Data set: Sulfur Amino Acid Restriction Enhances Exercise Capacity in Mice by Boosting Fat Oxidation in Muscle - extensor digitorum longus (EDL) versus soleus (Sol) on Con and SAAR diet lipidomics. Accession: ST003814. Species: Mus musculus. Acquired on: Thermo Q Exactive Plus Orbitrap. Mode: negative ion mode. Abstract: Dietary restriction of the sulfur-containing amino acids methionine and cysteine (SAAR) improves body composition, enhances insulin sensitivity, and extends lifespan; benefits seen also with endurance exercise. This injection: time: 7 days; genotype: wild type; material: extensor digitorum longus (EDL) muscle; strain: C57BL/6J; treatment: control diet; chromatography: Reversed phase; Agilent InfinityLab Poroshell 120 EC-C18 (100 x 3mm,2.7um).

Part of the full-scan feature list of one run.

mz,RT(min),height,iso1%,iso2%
932.318,15.52,6.3e5,44,-
686.571,15.52,4.4e5,52,-
696.487,15.52,2.9e5,-,-
846.794,15.52,2.2e5,-,-
658.517,15.52,1.7e5,-,-
564.113,15.52,1.7e5,-,-
660.523,15.52,1.5e5,-,-
601.051,15.52,1.4e5,-,-
625.038,15.54,4.5e5,36,87
816.656,15.54,3.8e5,55,-
308.296,15.54,2.0e5,-,-
710.594,15.54,1.9e5,-,-
799.566,15.54,1.5e5,-,-
857.677,15.57,8.8e5,-,-
726.521,15.57,5.2e5,-,-
806.627,15.57,4.9e5,47,-
876.574,15.57,4.1e5,59,-
567.282,15.57,3.4e5,-,-
946.917,15.57,2.9e5,79,-
859.680,15.57,2.2e5,-,-
694.601,15.57,2.1e5,-,-
521.494,15.57,1.5e5,-,-
517.405,15.59,7.0e5,40,-
627.304,15.59,5.0e5,55,-
596.526,15.59,1.7e5,-,-
748.387,15.61,5.3e5,-,-
773.535,15.61,3.3e5,-,-
839.559,15.61,2.5e5,-,-
940.566,15.61,2.3e5,-,-
670.541,15.61,1.8e5,-,-
285.271,15.61,1.3e5,-,-
653.527,15.63,1.1e6,47,36
876.713,15.63,9.0e5,61,-
830.693,15.63,6.5e5,-,-
862.697,15.63,5.4e5,59,-
904.743,15.63,4.9e5,65,-
627.031,15.63,3.2e5,-,-
600.044,15.63,3.1e5,-,-
861.539,15.63,2.7e5,-,-
481.427,15.63,2.6e5,-,-
652.530,15.63,2.6e5,-,-
948.676,15.63,2.1e5,-,-
860.640,15.66,1.1e6,-,-
377.086,15.66,1.0e6,-,-
869.646,15.66,8.3e5,55,-
890.729,15.66,7.9e5,55,-
701.614,15.66,6.3e5,36,-
675.561,15.66,5.8e5,43,-
404.105,15.66,5.1e5,-,-
764.561,15.66,4.9e5,58,-
900.573,15.66,4.9e5,58,-
725.561,15.66,4.9e5,-,-
309.102,15.66,4.8e5,-,-
804.615,15.66,4.3e5,49,-
922.653,15.66,4.1e5,52,-
491.484,15.66,3.7e5,-,-
997.763,15.66,3.6e5,-,-
816.576,15.66,3.5e5,43,-
898.652,15.66,3.4e5,62,-
995.788,15.66,3.0e5,65,-
379.083,15.66,2.8e5,-,-
733.566,15.66,2.7e5,-,-
801.610,15.66,2.7e5,-,-
852.574,15.66,2.5e5,-,-
698.606,15.66,2.3e5,-,-
699.477,15.66,2.2e5,-,-
543.441,15.66,2.2e5,-,-
671.586,15.66,2.0e5,-,-
981.768,15.66,1.8e5,-,-
691.556,15.68,1.1e6,43,32
651.477,15.68,9.6e5,45,-
645.469,15.68,9.2e5,50,37
499.309,15.68,8.9e5,-,-
762.510,15.68,8.8e5,42,-
341.109,15.68,8.5e5,-,-
834.528,15.68,8.3e5,58,30
864.577,15.68,7.7e5,-,-
411.158,15.68,7.1e5,27,35
309.175,15.68,7.0e5,-,-
746.516,15.68,6.9e5,-,-
365.268,15.68,5.2e5,-,-
353.201,15.68,5.1e5,-,-
571.498,15.68,4.7e5,-,-
740.561,15.68,3.8e5,-,-
463.285,15.68,3.5e5,-,-
229.145,15.68,3.4e5,-,-
397.227,15.68,3.2e5,-,-
231.088,15.68,3.2e5,-,-
663.630,15.68,3.1e5,-,-
717.573,15.68,3.1e5,-,-
749.704,15.68,2.9e5,70,-
279.164,15.68,2.9e5,-,-
227.093,15.68,2.9e5,-,-
678.496,15.68,2.8e5,-,-
315.145,15.68,2.7e5,-,-
866.589,15.68,2.6e5,-,-
201.077,15.68,2.6e5,-,-
315.182,15.68,2.6e5,-,-
789.735,15.68,2.4e5,-,-
872.545,15.68,2.4e5,63,-
840.577,15.68,2.3e5,75,-
782.569,15.68,2.3e5,-,-
201.905,15.68,2.2e5,-,-
313.239,15.68,2.2e5,-,-
644.472,15.68,2.2e5,-,-
701.516,15.68,2.1e5,-,-
317.161,15.68,2.1e5,-,-
345.156,15.68,2.1e5,-,-
301.130,15.68,2.0e5,-,-
703.661,15.68,1.8e5,-,-
285.135,15.68,1.8e5,-,-
217.108,15.68,1.8e5,-,-
677.647,15.68,1.8e5,-,-
503.250,15.68,1.6e5,-,-
573.495,15.68,1.6e5,-,-
359.172,15.68,1.6e5,-,-
734.944,15.68,1.6e5,-,-
747.720,15.68,1.6e5,-,-
369.301,15.68,1.4e5,-,-
327.145,15.68,1.4e5,-,-
669.514,15.70,8.2e5,36,-
615.443,15.70,8.0e5,31,-
672.488,15.70,7.6e5,44,-
598.517,15.70,7.4e5,41,-
242.176,15.70,6.7e5,-,-
745.609,15.70,6.4e5,-,-
650.574,15.70,5.8e5,43,-
784.548,15.70,5.3e5,39,-
831.664,15.70,5.3e5,-,-
337.237,15.70,4.9e5,-,-
285.207,15.70,4.8e5,-,-
215.093,15.70,4.7e5,-,-
830.630,15.70,4.5e5,-,-
333.156,15.70,4.5e5,-,-
204.904,15.70,4.5e5,-,-
832.642,15.70,4.1e5,52,-
245.103,15.70,4.0e5,-,-
671.491,15.70,4.0e5,-,-
452.094,15.70,3.8e5,-,-
215.129,15.70,3.8e5,-,-
257.140,15.70,3.7e5,-,-
243.160,15.70,3.7e5,-,-
249.150,15.70,3.7e5,-,-
229.108,15.70,3.6e5,-,-
626.530,15.70,3.5e5,-,-
201.113,15.70,3.4e5,-,-
273.135,15.70,3.4e5,-,-
955.846,15.70,3.0e5,-,-
243.124,15.70,3.0e5,-,-
870.565,15.70,3.0e5,-,-
973.811,15.70,3.0e5,-,-
691.662,15.70,2.9e5,49,-
693.678,15.70,2.7e5,-,-
668.516,15.70,2.6e5,-,-
299.187,15.70,2.6e5,-,-
828.657,15.70,2.6e5,-,-
329.161,15.70,2.6e5,-,-
241.108,15.70,2.6e5,-,-
257.103,15.70,2.5e5,-,-
259.119,15.70,2.4e5,-,-
463.378,15.70,2.4e5,-,-
281.176,15.70,2.4e5,-,-
454.091,15.70,2.4e5,-,-
220.147,15.70,2.3e5,-,-
731.693,15.70,2.2e5,-,-
202.903,15.70,2.1e5,-,-
273.098,15.70,2.0e5,-,-
257.176,15.70,2.0e5,-,-
730.614,15.70,2.0e5,-,-
243.088,15.70,1.9e5,-,-
285.171,15.70,1.9e5,-,-
287.150,15.70,1.9e5,-,-
206.906,15.70,1.8e5,-,-
283.192,15.70,1.8e5,-,-
227.129,15.70,1.7e5,-,-
241.145,15.70,1.7e5,-,-
373.187,15.70,1.6e5,-,-
313.130,15.70,1.6e5,-,-
331.140,15.70,1.6e5,-,-
255.088,15.70,1.6e5,-,-
213.077,15.70,1.6e5,-,-
259.155,15.70,1.6e5,-,-
271.192,15.70,1.6e5,-,-
211.098,15.70,1.5e5,-,-
835.300,15.70,1.5e5,-,-
341.161,15.70,1.5e5,-,-
283.119,15.70,1.5e5,-,-
259.082,15.70,1.4e5,-,-
758.619,15.70,1.3e5,-,-
701.579,15.70,1.3e5,-,-
473.400,15.73,9.4e5,40,-
774.637,15.73,5.8e5,32,-
653.551,15.73,5.5e5,-,-
771.631,15.73,5.2e5,62,-
790.632,15.73,4.0e5,50,-
271.119,15.73,3.1e5,-,-
728.533,15.73,3.0e5,-,-
903.631,15.73,3.0e5,-,-
758.572,15.73,2.9e5,-,-
490.302,15.73,2.6e5,-,-
728.643,15.73,2.4e5,-,-
677.681,15.73,2.4e5,-,-
513.324,15.73,2.3e5,-,-
343.213,15.73,2.1e5,-,-
287.114,15.73,2.1e5,-,-
327.218,15.73,2.0e5,-,-
734.570,15.73,1.9e5,-,-
301.166,15.73,1.8e5,-,-
622.543,15.73,1.7e5,-,-
761.704,15.73,1.7e5,-,-
794.688,15.73,1.6e5,-,-
417.213,15.73,1.6e5,-,-
271.155,15.73,1.5e5,-,-
761.927,15.75,1.9e5,-,-
521.494,15.75,1.8e5,-,-
744.591,15.77,4.0e5,-,-
728.596,15.77,3.4e5,-,-
673.576,15.77,2.3e5,-,-
997.861,15.77,2.3e5,-,-
727.530,15.77,2.1e5,-,-
768.672,15.77,1.8e5,-,-
567.556,15.77,1.8e5,-,-
659.551,15.77,1.8e5,-,-
763.261,15.77,1.4e5,-,-
940.671,15.80,1.0e6,59,-
797.649,15.80,7.0e5,-,-
844.649,15.80,3.5e5,-,-
754.548,15.80,3.0e5,50,-
664.966,15.80,2.7e5,52,-
958.628,15.80,2.2e5,53,-
870.866,15.80,2.1e5,-,-
815.563,15.80,1.8e5,-,-
683.596,15.80,1.7e5,-,-
670.600,15.80,1.7e5,-,-
223.029,15.80,1.5e5,-,-
780.597,15.80,1.4e5,-,-
831.557,15.80,1.4e5,-,-
725.620,15.82,8.8e5,-,-
843.594,15.82,8.2e5,-,-
929.649,15.82,3.5e5,72,42
749.535,15.82,2.9e5,-,-
553.448,15.82,2.7e5,-,-
702.497,15.84,7.4e5,51,-
741.321,15.84,7.3e5,31,-
597.584,15.84,3.0e5,44,-
645.620,15.84,2.9e5,61,-
676.589,15.84,2.3e5,-,-
823.588,15.84,1.8e5,58,-
597.548,15.84,1.8e5,-,-
719.485,15.84,1.8e5,-,-
797.595,15.84,1.6e5,-,-
675.477,15.87,1.3e6,48,35
578.553,15.87,6.8e5,40,-
745.707,15.87,5.4e5,49,-
714.302,15.87,2.8e5,37,45
677.547,15.87,2.3e5,-,-
505.499,15.87,2.2e5,-,-
745.505,15.87,1.4e5,-,-
624.068,15.87,1.3e5,-,-
743.529,15.89,7.5e5,56,-
594.547,15.89,7.5e5,-,-
723.537,15.89,7.0e5,57,-
824.663,15.89,6.8e5,53,-
887.657,15.89,4.9e5,51,-
563.552,15.89,3.5e5,-,-
685.506,15.89,3.4e5,46,-
966.687,15.89,2.5e5,55,-
729.187,15.89,2.1e5,-,-
700.112,15.89,1.5e5,-,-
613.505,15.89,1.4e5,-,-
691.698,15.89,1.2e5,-,-
567.422,15.89,1.2e5,-,-
860.639,15.91,1.1e6,-,-
813.539,15.91,2.9e5,43,-
609.560,15.91,2.8e5,43,-
892.567,15.91,2.2e5,53,-
679.635,15.91,1.6e5,-,-
565.558,15.91,1.5e5,-,-
671.484,15.91,1.3e5,-,-
697.505,15.91,1.3e5,-,-
695.528,15.94,5.1e5,46,-
627.477,15.94,5.0e5,-,-
786.519,15.94,4.8e5,45,-
698.504,15.94,3.2e5,-,-
803.750,15.94,1.9e5,60,-
629.475,15.94,1.5e5,-,-
694.532,15.94,1.4e5,-,-
713.621,15.94,1.3e5,71,-
861.591,15.96,5.6e5,28,-
753.582,15.96,4.0e5,-,-
769.621,15.96,2.2e5,-,-
719.692,15.96,2.1e5,-,-
873.644,15.96,1.6e5,-,-
673.651,15.96,1.5e5,49,-
535.508,15.96,1.5e5,-,-
906.659,15.96,1.2e5,-,-
538.520,15.98,3.4e5,34,-
738.661,15.98,2.9e5,-,-
648.558,15.98,2.3e5,-,-
956.661,15.98,2.2e5,59,-
850.611,15.98,1.7e5,71,-
681.528,15.98,1.6e5,-,-
537.489,16.00,5.5e5,-,-
701.494,16.00,5.2e5,-,-
746.573,16.00,3.1e5,46,-
769.544,16.00,3.0e5,-,-
897.707,16.00,1.8e5,73,-
929.694,16.00,1.6e5,69,-
815.337,16.00,1.5e5,-,-
772.524,16.00,1.3e5,-,-
711.522,16.00,1.3e5,-,-
924.675,16.03,4.9e5,50,-
782.651,16.03,4.2e5,56,-
775.755,16.03,2.4e5,49,-
647.635,16.03,2.3e5,48,-
891.718,16.03,2.0e5,69,-
752.579,16.05,1.2e6,-,-
702.605,16.05,3.6e5,47,-
745.544,16.05,3.5e5,-,-
705.580,16.05,1.4e5,-,-
763.715,16.05,1.2e5,-,-
800.662,16.07,8.9e5,52,-
808.666,16.07,8.7e5,53,12
863.660,16.07,6.9e5,51,24
884.579,16.07,6.1e5,64,-
653.493,16.07,5.3e5,45,32
900.670,16.07,4.3e5,-,-
721.545,16.07,3.9e5,43,-
984.742,16.07,3.1e5,66,-
538.493,16.07,2.4e5,-,-
661.651,16.07,2.2e5,43,-
704.513,16.07,1.9e5,51,-
748.520,16.07,1.8e5,-,-
956.712,16.07,1.5e5,-,-
807.632,16.07,1.4e5,-,-
910.700,16.07,1.3e5,-,-
968.650,16.07,1.3e5,-,-
926.647,16.07,1.2e5,-,-
950.692,16.10,8.9e5,60,20
835.646,16.10,7.8e5,-,-
941.695,16.10,7.7e5,76,30
596.564,16.10,3.4e5,-,-
639.522,16.10,2.8e5,-,-
683.624,16.10,2.1e5,48,-
724.517,16.10,2.0e5,-,-
670.600,16.10,1.8e5,-,-
680.512,16.10,1.5e5,-,-
663.522,16.10,1.4e5,-,-
797.605,16.10,1.2e5,-,-
710.643,16.12,4.8e5,64,24
640.590,16.12,2.1e5,-,-
785.646,16.12,1.7e5,-,-
754.577,16.14,1.1e6,45,19
997.855,16.14,4.4e5,62,25
969.610,16.14,2.2e5,67,-
833.760,16.14,1.8e5,-,-
509.458,16.14,1.4e5,-,-
854.591,16.14,1.3e5,-,-
812.662,16.17,1.2e6,54,17
828.593,16.17,7.7e5,57,18
885.709,16.17,5.1e5,-,-
954.687,16.17,5.1e5,51,-
876.660,16.17,4.1e5,30,-
862.662,16.17,3.5e5,-,-
689.683,16.17,2.8e5,59,-
477.393,16.17,1.6e5,-,-
661.440,16.19,7.3e5,49,-
573.489,16.19,2.8e5,-,-
615.443,16.19,2.2e5,-,-
479.484,16.21,6.0e5,32,-
713.538,16.21,2.3e5,44,-
421.406,16.21,2.2e5,-,-
733.709,16.21,1.6e5,49,-
743.444,16.21,1.3e5,-,-
617.459,16.21,1.3e5,-,-
628.546,16.24,9.8e5,46,46
501.432,16.24,5.4e5,32,-
673.504,16.24,5.1e5,-,-
592.568,16.24,4.5e5,46,-
827.598,16.24,4.5e5,-,-
742.576,16.24,2.7e5,-,-
805.765,16.24,2.2e5,67,-
713.623,16.24,2.2e5,71,-
752.553,16.24,1.9e5,-,-
637.591,16.24,1.9e5,-,-
703.510,16.24,1.7e5,-,-
823.740,16.24,1.6e5,-,-
886.592,16.24,1.5e5,-,-
851.772,16.24,1.4e5,-,-
817.581,16.24,1.4e5,-,-
773.739,16.24,1.4e5,-,-
519.421,16.24,1.2e5,-,-
993.801,16.24,1.2e5,-,-
703.592,16.26,1.2e6,51,37
844.689,16.26,1.0e6,52,12
647.484,16.26,6.6e5,53,34
670.532,16.26,6.5e5,-,-
820.645,16.26,5.6e5,49,42
798.603,16.26,5.6e5,47,-
901.674,16.26,2.3e5,-,-
